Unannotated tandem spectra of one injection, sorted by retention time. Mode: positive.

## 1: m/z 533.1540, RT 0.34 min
<peaks>
peak 182.0341 / 195
peak 191.0390 / 432
peak 200.0441 / 208
peak 209.0494 / 42
peak 219.0192 / 32
peak 227.0472 / 50
peak 233.0460 / 29
peak 236.0517 / 29
peak 242.0574 / 41
peak 251.0655 / 26
peak 254.0562 / 33
peak 261.0289 / 101
peak 263.0592 / 277
peak 264.0611 / 31
peak 272.0638 / 448
peak 273.0667 / 49
peak 279.0388 / 109
peak 281.0694 / 262
peak 303.0403 / 34
peak 321.0491 / 170
peak 323.0805 / 60
peak 332.0903 / 41
peak 344.0842 / 124
peak 353.0926 / 383
peak 354.0891 / 43
peak 362.0971 / 999
peak 363.0972 / 68
peak 381.0665 / 51
</peaks>

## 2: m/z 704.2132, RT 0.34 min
<peaks>
peak 145.0493 / 51
peak 163.0601 / 161
peak 272.0651 / 20
peak 325.1136 / 50
peak 353.0912 / 49
peak 362.0965 / 262
peak 363.0996 / 26
peak 365.1052 / 999
peak 366.1081 / 63
</peaks>

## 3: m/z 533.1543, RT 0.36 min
<peaks>
peak 91.0444 / 29
peak 97.0266 / 35
peak 161.0311 / 40
peak 182.0332 / 136
peak 184.0290 / 27
peak 191.0376 / 326
peak 200.0447 / 244
peak 219.0181 / 35
peak 227.0485 / 43
peak 242.0537 / 26
peak 254.0551 / 41
peak 261.0300 / 78
peak 263.0582 / 207
peak 272.0663 / 422
peak 273.0663 / 40
peak 279.0403 / 75
peak 281.0739 / 140
peak 303.0399 / 22
peak 321.0486 / 128
peak 332.0829 / 45
peak 344.0872 / 101
peak 353.0914 / 343
peak 354.0907 / 37
peak 362.0971 / 999
peak 363.0587 / 53
peak 363.0999 / 95
peak 364.1014 / 25
peak 381.0657 / 27
</peaks>

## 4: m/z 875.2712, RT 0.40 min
<peaks>
peak 353.0909 / 47
peak 362.0971 / 999
peak 363.0999 / 77
peak 364.0970 / 28
peak 533.1544 / 137
peak 533.6539 / 36
peak 534.1535 / 21
</peaks>

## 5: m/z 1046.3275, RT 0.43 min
<peaks>
peak 163.0607 / 35
peak 325.1123 / 51
peak 343.1231 / 24
peak 360.1511 / 25
peak 362.0980 / 999
peak 363.0977 / 85
peak 365.1062 / 155
peak 366.1078 / 29
peak 533.1564 / 378
peak 533.6558 / 145
peak 534.1581 / 70
peak 704.2157 / 22
</peaks>

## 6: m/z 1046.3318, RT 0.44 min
<peaks>
peak 163.0587 / 45
peak 325.1125 / 50
peak 353.0922 / 20
peak 362.0976 / 999
peak 363.1018 / 100
peak 364.0966 / 39
peak 365.1050 / 217
peak 533.1553 / 347
peak 533.6564 / 141
peak 534.1608 / 64
</peaks>

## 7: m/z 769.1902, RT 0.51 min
<peaks>
peak 163.0791 / 68
peak 174.0465 / 75
peak 261.0307 / 185
peak 276.9949 / 54
peak 279.0394 / 328
peak 307.0243 / 53
peak 315.0673 / 58
peak 321.0518 / 330
peak 322.0475 / 85
peak 362.0921 / 94
peak 365.1080 / 121
peak 370.0403 / 66
peak 381.0668 / 117
peak 393.0657 / 65
peak 424.0741 / 55
peak 427.0770 / 758
peak 427.1622 / 77
peak 428.0778 / 106
peak 445.0823 / 54
peak 448.6539 / 57
peak 483.1005 / 999
peak 484.1036 / 224
peak 486.1278 / 61
peak 513.1256 / 96
peak 544.1377 / 60
peak 603.1494 / 363
peak 604.1356 / 68
peak 622.0203 / 93
</peaks>

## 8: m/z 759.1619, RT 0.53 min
<peaks>
peak 168.0503 / 53
peak 232.0793 / 50
peak 261.0286 / 332
peak 261.0770 / 57
peak 262.0340 / 54
peak 279.0407 / 355
peak 314.0508 / 60
peak 321.0479 / 894
peak 322.0669 / 90
peak 361.0326 / 53
peak 365.1085 / 132
peak 381.0723 / 57
peak 393.0780 / 77
peak 417.0468 / 360
peak 419.0436 / 82
peak 435.0058 / 62
peak 435.0559 / 450
peak 436.0545 / 63
peak 437.0397 / 67
peak 437.0696 / 65
peak 441.0951 / 53
peak 458.1148 / 60
peak 483.1003 / 999
peak 484.1121 / 195
peak 485.1005 / 53
peak 493.0649 / 57
peak 603.1498 / 274
peak 604.1516 / 93
</peaks>

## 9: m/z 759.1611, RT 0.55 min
<peaks>
peak 215.9997 / 90
peak 242.9838 / 58
peak 261.0295 / 293
peak 262.0287 / 105
peak 263.0242 / 57
peak 277.9877 / 62
peak 279.0394 / 695
peak 321.0508 / 605
peak 322.0493 / 104
peak 351.0735 / 66
peak 365.1073 / 101
peak 373.0911 / 58
peak 381.0749 / 78
peak 414.1153 / 55
peak 417.0477 / 581
peak 435.0622 / 474
peak 436.0698 / 99
peak 437.0490 / 147
peak 441.0815 / 92
peak 480.4349 / 60
peak 483.0999 / 999
peak 484.1015 / 146
peak 506.0305 / 60
peak 520.1082 / 60
peak 603.1467 / 507
peak 604.1489 / 94
peak 605.1420 / 61
peak 616.0405 / 55
</peaks>

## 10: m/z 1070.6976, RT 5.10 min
<peaks>
peak 169.1325 / 182
peak 183.1495 / 519
peak 211.1442 / 477
peak 226.1186 / 999
peak 226.1500 / 249
peak 227.1217 / 192
peak 252.1156 / 212
peak 260.1004 / 232
peak 309.1583 / 358
peak 323.1743 / 235
peak 327.1734 / 263
peak 382.2081 / 283
peak 436.2609 / 249
peak 440.2464 / 217
peak 444.2311 / 236
peak 470.2355 / 190
peak 476.2794 / 199
peak 485.2808 / 249
peak 508.2223 / 183
peak 511.2990 / 258
peak 624.3621 / 425
peak 640.3665 / 292
peak 697.3668 / 244
peak 744.4159 / 207
peak 753.4445 / 182
peak 785.4513 / 234
peak 893.4796 / 265
peak 946.5407 / 190
</peaks>

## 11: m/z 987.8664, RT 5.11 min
<peaks>
peak 84.0450 / 151
peak 110.0739 / 215
peak 183.1492 / 519
peak 197.1313 / 215
peak 198.1227 / 195
peak 211.1438 / 484
peak 226.1191 / 999
peak 226.1537 / 157
peak 242.1489 / 170
peak 309.1597 / 157
peak 323.1692 / 347
peak 327.1744 / 156
peak 342.1779 / 152
peak 354.1794 / 480
peak 436.2551 / 359
peak 444.2433 / 224
peak 511.2839 / 253
peak 533.3088 / 151
peak 598.3104 / 168
peak 624.3729 / 320
peak 625.3763 / 203
peak 640.3740 / 304
peak 661.3797 / 166
peak 697.3743 / 208
peak 753.4426 / 167
peak 862.4895 / 156
peak 893.9897 / 162
peak 894.4960 / 160
</peaks>

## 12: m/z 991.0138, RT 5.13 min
<peaks>
peak 115.0864 / 162
peak 169.1314 / 155
peak 183.1490 / 347
peak 184.1531 / 142
peak 198.1243 / 290
peak 211.1438 / 541
peak 226.1179 / 999
peak 226.1537 / 143
peak 240.0971 / 210
peak 260.1051 / 155
peak 282.1799 / 146
peak 305.1654 / 127
peak 309.1564 / 144
peak 323.1712 / 232
peak 325.1860 / 148
peak 354.1743 / 215
peak 436.2514 / 255
peak 507.2246 / 231
peak 511.2859 / 195
peak 574.8343 / 237
peak 624.3701 / 204
peak 626.3759 / 146
peak 640.3906 / 253
peak 640.8823 / 128
peak 666.3553 / 141
peak 753.4458 / 266
peak 947.5596 / 146
peak 983.8007 / 148
</peaks>

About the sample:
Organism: Homo sapiens
Mass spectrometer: maXis
Sample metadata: material: breast milk; extract: methanol-water (4:1); clinical group: healthy; method: positive ESI, C18 RP-UPLC, maXis Impact, 5 uL injection
Accession: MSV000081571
